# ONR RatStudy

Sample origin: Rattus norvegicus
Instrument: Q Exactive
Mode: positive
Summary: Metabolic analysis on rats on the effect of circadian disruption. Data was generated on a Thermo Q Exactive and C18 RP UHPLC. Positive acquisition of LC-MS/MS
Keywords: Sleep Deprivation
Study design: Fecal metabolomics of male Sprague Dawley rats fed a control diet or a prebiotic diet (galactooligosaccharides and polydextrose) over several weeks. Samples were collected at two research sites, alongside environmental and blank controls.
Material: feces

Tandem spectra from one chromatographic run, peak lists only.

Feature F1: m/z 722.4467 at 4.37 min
(138.092, 3) (168.102, 12) (180.102, 100) (181.106, 7)
(245.165, 2) (287.175, 8) (305.185, 27) (306.190, 5)
(430.270, 42) (431.272, 9)

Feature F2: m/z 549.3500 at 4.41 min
(81.070, 2) (107.086, 2) (109.101, 4) (134.096, 23)
(180.102, 100) (181.106, 11) (257.165, 38) (258.168, 6)
(305.185, 2) (549.354, 7)

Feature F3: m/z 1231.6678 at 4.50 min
(224.060, 10) (331.132, 13) (349.144, 100) (350.147, 10)
(367.154, 28) (368.158, 3) (385.144, 9) (456.217, 8)
(510.228, 10) (635.313, 5)

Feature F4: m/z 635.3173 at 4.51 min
(180.102, 15) (224.060, 17) (331.136, 20) (343.141, 11)
(349.144, 100) (350.147, 17) (367.154, 26) (385.144, 8)
(456.218, 10) (510.227, 17)

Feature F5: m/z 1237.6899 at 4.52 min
(148.073, 11) (202.084, 66) (212.066, 17) (224.066, 86)
(315.168, 100) (327.168, 16) (337.150, 60) (349.149, 11)
(619.345, 13) (641.328, 16)

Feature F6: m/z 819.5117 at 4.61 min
(117.055, 3) (355.263, 5) (373.274, 2) (413.265, 6)
(429.231, 30) (430.232, 7) (447.242, 100) (448.246, 22)
(465.254, 2) (470.258, 3)

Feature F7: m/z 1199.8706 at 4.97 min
(413.266, 23) (414.270, 15) (415.282, 100) (416.285, 20)
(433.292, 3)

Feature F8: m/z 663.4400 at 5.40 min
(179.143, 12) (293.211, 9) (315.167, 100) (316.171, 16)
(331.189, 9) (349.203, 10) (349.274, 42) (350.277, 10)
(383.232, 9) (663.432, 13)

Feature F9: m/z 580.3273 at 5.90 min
(225.103, 10) (226.073, 13) (229.097, 11) (241.097, 61)
(253.097, 60) (255.114, 11) (283.107, 100) (295.107, 58)
(297.122, 20) (463.212, 10)

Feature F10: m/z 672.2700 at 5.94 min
(87.044, 11) (118.123, 3) (152.071, 4) (270.241, 11)
(287.137, 4) (297.122, 23) (299.139, 100) (300.141, 21)
(315.136, 4) (584.249, 4)

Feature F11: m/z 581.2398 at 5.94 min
(225.102, 8) (241.097, 51) (253.097, 46) (282.279, 12)
(283.107, 100) (284.111, 15) (295.107, 38) (296.110, 8)
(297.123, 14) (299.138, 15)

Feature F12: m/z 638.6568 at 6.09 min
(89.060, 3) (165.203, 2) (282.279, 2) (309.326, 31)
(310.309, 100) (311.314, 18) (327.337, 19) (328.339, 6)
(593.600, 14) (594.600, 6)

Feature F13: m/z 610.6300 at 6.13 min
(74.097, 29) (91.057, 17) (281.295, 44) (282.278, 100)
(283.283, 16) (299.304, 28) (309.326, 24) (310.309, 75)
(327.336, 18) (565.568, 25)

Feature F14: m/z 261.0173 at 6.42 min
(152.985, 8) (162.066, 7) (170.995, 13) (176.000, 53)
(194.011, 100) (202.097, 9) (215.980, 6) (238.001, 32)
(244.120, 24)

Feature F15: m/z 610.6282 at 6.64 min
(91.057, 23) (281.294, 33) (282.278, 100) (299.305, 24)
(309.326, 37) (310.309, 92) (311.313, 20) (327.337, 19)
(355.071, 11) (565.565, 18)

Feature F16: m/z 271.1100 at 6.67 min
(59.905, 6) (96.119, 9) (162.997, 8) (198.063, 8)
(225.111, 11) (230.141, 100) (231.124, 18)

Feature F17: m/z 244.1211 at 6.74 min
(90.977, 30) (107.967, 68) (114.957, 10) (162.066, 27)
(162.907, 31) (178.960, 28) (180.955, 12) (204.074, 10)
(216.126, 11) (244.121, 100)

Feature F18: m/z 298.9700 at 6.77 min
(87.977, 13) (89.060, 19) (90.977, 56) (104.008, 12)
(133.086, 14) (162.998, 100) (184.889, 11) (190.020, 7)
(230.985, 5) (283.175, 11)

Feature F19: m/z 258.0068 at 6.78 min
(62.982, 3) (87.977, 100) (90.977, 17) (104.008, 68)
(105.004, 4) (107.060, 3) (147.014, 14) (155.965, 4)
(172.941, 2) (190.020, 19)

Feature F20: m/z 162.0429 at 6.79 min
(73.029, 5) (90.977, 20) (116.071, 3) (121.016, 66)
(121.076, 3) (122.000, 5) (122.071, 10) (139.027, 79)
(140.082, 3) (162.043, 100)

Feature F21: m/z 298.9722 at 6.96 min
(87.977, 8) (89.060, 6) (90.977, 47) (104.008, 6)
(135.003, 4) (162.998, 100) (164.001, 4) (184.889, 14)
(190.020, 4) (230.986, 7)

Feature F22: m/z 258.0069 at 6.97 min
(80.948, 6) (87.977, 100) (90.977, 17) (104.008, 84)
(105.004, 10) (120.987, 3) (147.014, 22) (148.010, 3)
(155.964, 3) (190.020, 28)

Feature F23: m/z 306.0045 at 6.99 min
(59.061, 4) (64.978, 14) (90.977, 53) (101.071, 5)
(170.030, 100) (170.964, 3) (180.102, 3) (222.977, 3)
(266.081, 3) (270.204, 3)

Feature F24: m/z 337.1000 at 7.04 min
(64.978, 38) (90.977, 100) (132.988, 8) (151.820, 7)
(158.964, 60) (172.087, 10) (184.888, 10) (226.952, 17)
(296.152, 31) (337.104, 70)

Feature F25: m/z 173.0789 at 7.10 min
(59.061, 4) (60.045, 3) (89.071, 3) (113.071, 3)
(114.055, 3) (114.091, 3) (130.061, 100) (131.065, 6)
(131.081, 11) (173.079, 37)

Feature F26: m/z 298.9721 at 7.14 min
(87.977, 9) (89.060, 4) (90.977, 37) (104.008, 5)
(135.003, 3) (162.998, 100) (164.001, 5) (184.889, 13)
(190.020, 6) (230.985, 8)

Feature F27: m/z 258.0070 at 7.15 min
(80.948, 7) (87.977, 100) (90.977, 10) (104.008, 75)
(105.004, 10) (120.987, 5) (147.014, 14) (148.010, 4)
(155.965, 2) (190.020, 24)

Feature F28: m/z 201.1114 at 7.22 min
(64.978, 2) (90.977, 100) (119.018, 4) (128.143, 2)
(160.087, 2) (161.069, 4) (161.095, 2) (161.107, 2)
(184.045, 7) (201.114, 38)

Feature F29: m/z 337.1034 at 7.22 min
(64.978, 25) (71.086, 5) (90.977, 100) (132.987, 8)
(158.964, 64) (172.087, 8) (184.888, 5) (226.952, 35)
(296.151, 6) (337.102, 54)

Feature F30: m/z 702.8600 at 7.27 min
(64.978, 8) (73.029, 6) (90.977, 31) (131.888, 6)
(158.964, 68) (162.997, 8) (170.030, 5) (226.952, 100)
(362.928, 8) (418.324, 5)

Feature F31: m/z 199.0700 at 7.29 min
(59.061, 4) (62.982, 3) (74.097, 9) (90.977, 100)
(98.060, 2) (100.076, 3) (117.021, 5) (139.086, 4)
(158.154, 6) (182.048, 16)

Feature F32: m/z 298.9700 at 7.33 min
(87.977, 9) (89.060, 3) (90.977, 39) (104.009, 4)
(135.003, 2) (162.998, 100) (164.001, 3) (184.889, 11)
(190.020, 5) (230.986, 7)

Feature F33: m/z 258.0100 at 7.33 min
(80.948, 11) (87.977, 100) (90.977, 17) (104.008, 75)
(105.004, 9) (120.987, 6) (147.014, 18) (148.009, 2)
(155.965, 5) (190.020, 23)

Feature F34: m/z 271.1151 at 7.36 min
(90.977, 9) (124.087, 5) (135.003, 40) (148.086, 5)
(162.998, 27) (184.889, 7) (230.090, 3) (230.140, 37)
(231.124, 13) (271.115, 100)

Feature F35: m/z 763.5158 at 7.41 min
(59.061, 35) (60.045, 11) (101.071, 100) (102.074, 3)

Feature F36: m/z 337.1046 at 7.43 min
(64.978, 13) (90.977, 100) (132.987, 5) (158.964, 62)
(169.192, 4) (172.086, 4) (184.889, 13) (226.951, 37)
(296.151, 5) (337.102, 33)

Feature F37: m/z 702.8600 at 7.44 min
(73.029, 4) (79.986, 3) (89.059, 3) (90.977, 45)
(158.964, 66) (199.969, 3) (226.930, 5) (226.952, 100)
(294.938, 5) (362.926, 13)

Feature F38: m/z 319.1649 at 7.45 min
(64.978, 7) (75.008, 3) (80.948, 5) (82.945, 24)
(87.977, 4) (90.977, 6) (182.895, 4) (184.889, 5)
(319.167, 100)

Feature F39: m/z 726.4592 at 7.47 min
(64.978, 7) (90.977, 11) (226.952, 8) (244.010, 6)
(685.435, 100) (686.438, 47)

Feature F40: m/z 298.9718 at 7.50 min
(87.977, 8) (89.060, 3) (90.977, 34) (104.008, 7)
(133.086, 3) (162.998, 100) (164.002, 4) (184.889, 12)
(190.020, 5) (230.986, 7)

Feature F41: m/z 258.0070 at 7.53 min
(80.948, 9) (87.977, 100) (90.977, 13) (104.008, 72)
(105.004, 8) (120.987, 5) (147.014, 15) (148.009, 4)
(155.965, 4) (190.020, 22)

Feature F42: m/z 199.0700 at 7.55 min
(59.061, 3) (62.982, 3) (74.097, 8) (90.977, 100)
(100.076, 3) (117.022, 5) (139.087, 4) (158.154, 4)
(158.964, 1) (182.048, 15)

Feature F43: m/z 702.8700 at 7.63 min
(64.978, 2) (73.029, 2) (90.977, 43) (158.964, 55)
(162.997, 3) (226.930, 4) (226.952, 100) (294.939, 3)
(362.928, 15) (531.230, 2)

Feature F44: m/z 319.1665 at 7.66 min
(64.978, 2) (80.948, 4) (82.945, 15) (90.977, 9)
(182.894, 2) (184.888, 7) (213.113, 2) (237.114, 1)
(278.142, 1) (319.166, 100)

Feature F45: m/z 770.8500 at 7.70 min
(90.977, 45) (158.964, 52) (159.968, 1) (226.952, 100)
(227.955, 4) (294.938, 4) (362.927, 15) (430.914, 6)

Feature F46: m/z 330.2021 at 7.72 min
(124.087, 83) (165.114, 71) (166.098, 19) (204.873, 14)
(207.124, 100) (226.878, 30) (244.889, 28) (264.872, 14)
(266.873, 62) (284.883, 38)
